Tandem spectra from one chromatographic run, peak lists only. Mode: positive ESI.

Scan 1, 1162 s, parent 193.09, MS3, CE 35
Mass	Abundance
176.0381	1.00
174.9008	0.18
158.0106	0.11

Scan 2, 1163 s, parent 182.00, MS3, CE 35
Mass	Abundance
165.0375	1.00
136.0242	0.19

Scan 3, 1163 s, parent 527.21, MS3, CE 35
Mass	Abundance
365.1481	1.00
467.2564	0.54
437.3878	0.48
491.3589	0.36
509.4550	0.30
309.2543	0.21
305.0955	0.09
338.4785	0.04
275.0681	0.04

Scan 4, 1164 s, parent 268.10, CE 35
Mass	Abundance
135.9291	1.00
226.8065	0.03

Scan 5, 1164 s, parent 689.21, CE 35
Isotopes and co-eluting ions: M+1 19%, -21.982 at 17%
Mass	Abundance
527.2183	1.00

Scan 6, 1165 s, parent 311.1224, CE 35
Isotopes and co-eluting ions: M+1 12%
Mass	Abundance
182.0491	1.00
165.0303	0.25
227.1241	0.06
269.7917	0.06
148.1793	0.04
136.0695	0.03
275.8496	0.03
242.1386	0.02

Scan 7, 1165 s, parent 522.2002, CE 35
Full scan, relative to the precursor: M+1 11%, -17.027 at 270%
Mass	Abundance
342.8366	1.00
478.5163	0.46
504.3788	0.44
325.0064	0.38
505.1380	0.15
335.4113	0.12
347.1149	0.07
290.8835	0.06
487.3054	0.06
389.1237	0.06
392.9491	0.05
288.8165	0.03
330.1240	0.03
273.9662	0.03

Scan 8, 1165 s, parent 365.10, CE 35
Mass	Abundance
202.9864	1.00
184.9249	0.37
219.1323	0.25
261.0632	0.15
347.1441	0.13
319.0428	0.09
283.8565	0.08
323.8351	0.05
321.3317	0.05
303.0837	0.04
356.2103	0.04
310.9687	0.03
249.1352	0.03
275.1838	0.03
342.9211	0.02
165.0641	0.02

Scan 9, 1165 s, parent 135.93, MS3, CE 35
Mass	Abundance
58.7811	1.00

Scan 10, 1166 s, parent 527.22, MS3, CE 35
Mass	Abundance
467.2850	1.00
365.2435	0.82
437.2659	0.38
509.3610	0.16
347.1525	0.15
407.2592	0.11
304.8934	0.03
203.1833	0.03

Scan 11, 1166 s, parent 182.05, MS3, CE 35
Mass	Abundance
165.0024	1.00
136.0073	0.22

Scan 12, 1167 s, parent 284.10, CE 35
Mass	Abundance
151.9746	1.00

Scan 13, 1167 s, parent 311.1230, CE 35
Mass	Abundance
182.0007	1.00
165.0313	0.17
135.9257	0.06
294.1312	0.05
269.8486	0.04
293.1113	0.04
233.2556	0.03
265.0456	0.03

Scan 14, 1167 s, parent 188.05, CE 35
Mass	Abundance
169.9333	1.00

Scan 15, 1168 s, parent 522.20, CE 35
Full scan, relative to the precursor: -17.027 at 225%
Mass	Abundance
342.8112	1.00
324.9490	0.92
504.6981	0.43
513.3676	0.36
465.9686	0.33
468.8189	0.14
487.3212	0.14
436.1737	0.14
403.2930	0.14
359.9488	0.13
289.1875	0.12
503.2803	0.09
257.9473	0.06
154.0281	0.05
322.2113	0.05
184.0989	0.03

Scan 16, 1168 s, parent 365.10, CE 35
Mass	Abundance
203.1248	1.00
185.0392	0.67
219.1824	0.60
261.0966	0.56
329.3180	0.11
305.0718	0.10
303.0766	0.08
356.7733	0.07
347.1975	0.07
319.0407	0.07
243.2955	0.06
324.0263	0.06
275.0421	0.05
300.2905	0.04
353.6852	0.04
311.3431	0.04
326.8555	0.03
321.1038	0.03
330.2251	0.03
333.3922	0.03
278.1731	0.02
199.7874	0.02

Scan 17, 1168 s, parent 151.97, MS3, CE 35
Mass	Abundance
134.9781	1.00
108.8264	0.16

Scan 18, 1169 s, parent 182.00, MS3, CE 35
Mass	Abundance
165.0039	1.00
135.9644	0.19

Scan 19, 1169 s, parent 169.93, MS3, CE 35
Mass	Abundance
142.0253	1.00

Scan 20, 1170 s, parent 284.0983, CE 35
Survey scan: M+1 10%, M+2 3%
Mass	Abundance
151.9787	1.00

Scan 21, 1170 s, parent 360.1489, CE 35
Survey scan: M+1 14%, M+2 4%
Mass	Abundance
324.8701	1.00
342.9204	0.91
288.7311	0.15
198.1542	0.12
307.1526	0.10
179.9181	0.09
270.0469	0.06
213.8184	0.05
258.9769	0.05
144.8117	0.04
277.1524	0.03

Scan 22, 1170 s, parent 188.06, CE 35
Mass	Abundance
169.9308	1.00

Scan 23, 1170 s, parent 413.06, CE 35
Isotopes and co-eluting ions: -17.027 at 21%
Mass	Abundance
278.9596	1.00
325.0974	0.56
280.0964	0.50
209.0395	0.34
394.2202	0.26
395.2108	0.21
367.0528	0.17
314.1775	0.12
338.8745	0.11
272.7446	0.11
225.9402	0.10
345.2438	0.10
323.3166	0.09
301.2664	0.09
187.1077	0.07
248.8618	0.07
182.9667	0.06
247.1042	0.06

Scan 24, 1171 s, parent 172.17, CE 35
Mass	Abundance
130.9438	1.00
143.9736	0.31
154.0100	0.31
142.0024	0.17
111.0058	0.11
112.8504	0.11
88.9957	0.04
155.0801	0.03
128.1536	0.02
148.9611	0.02

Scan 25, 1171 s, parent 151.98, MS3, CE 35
Mass	Abundance
134.8415	1.00
110.0908	0.33
133.8616	0.30

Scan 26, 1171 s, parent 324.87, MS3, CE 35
Mass	Abundance
162.7632	1.00
223.4729	0.78

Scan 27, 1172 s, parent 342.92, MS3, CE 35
Mass	Abundance
324.9640	1.00

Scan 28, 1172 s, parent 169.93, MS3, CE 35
Mass	Abundance
142.0186	1.00

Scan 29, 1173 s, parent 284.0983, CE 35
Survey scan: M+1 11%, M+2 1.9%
Mass	Abundance
151.9236	1.00

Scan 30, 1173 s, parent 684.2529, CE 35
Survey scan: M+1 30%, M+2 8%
Mass	Abundance
504.8513	1.00
486.7491	0.56
307.0176	0.15

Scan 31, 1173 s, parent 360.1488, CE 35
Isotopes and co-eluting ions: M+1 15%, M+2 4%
Mass	Abundance
324.3837	1.00
325.0304	0.97
288.9995	0.21
258.9395	0.13
306.7318	0.11
238.9114	0.09
295.6744	0.08
340.8048	0.06
315.9152	0.06
318.1840	0.05
339.8900	0.04
314.2700	0.04
245.1282	0.04
127.0821	0.03
271.2276	0.03

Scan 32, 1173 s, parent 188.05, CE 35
Mass	Abundance
169.9982	1.00

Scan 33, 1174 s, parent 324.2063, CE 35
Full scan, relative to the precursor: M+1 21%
Mass	Abundance
268.2138	1.00
212.2486	0.04

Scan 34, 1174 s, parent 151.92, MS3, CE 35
Mass	Abundance
134.9684	1.00
108.9375	0.09
109.9941	0.04

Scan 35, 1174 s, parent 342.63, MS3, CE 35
Mass	Abundance
324.1706	1.00

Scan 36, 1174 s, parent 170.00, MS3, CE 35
Mass	Abundance
142.0197	1.00

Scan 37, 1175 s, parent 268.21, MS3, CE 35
Mass	Abundance
212.1131	1.00
252.0697	0.05

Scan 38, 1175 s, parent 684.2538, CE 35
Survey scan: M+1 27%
Mass	Abundance
504.9449	1.00
324.9013	0.64
487.0245	0.37
490.1942	0.26
415.9172	0.23
513.6616	0.22
342.8245	0.20
496.9136	0.13
399.0174	0.06

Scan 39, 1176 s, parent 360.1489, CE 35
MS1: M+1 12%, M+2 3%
Mass	Abundance
324.9905	1.00
343.0391	0.92
342.3449	0.30
324.3224	0.26
288.8156	0.18
276.9797	0.13
197.9064	0.07
228.1579	0.04
258.7628	0.03
276.2775	0.03
341.1963	0.02
318.7462	0.02
253.8423	0.02

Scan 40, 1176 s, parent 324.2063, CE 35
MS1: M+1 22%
Mass	Abundance
268.2194	1.00
195.0574	0.04

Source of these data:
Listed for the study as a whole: food metagenome, blank sample
Instrument: LTQ-FT (Thermo Fisher Scientific)
Run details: organism: food metagenome; food: Tofu
Data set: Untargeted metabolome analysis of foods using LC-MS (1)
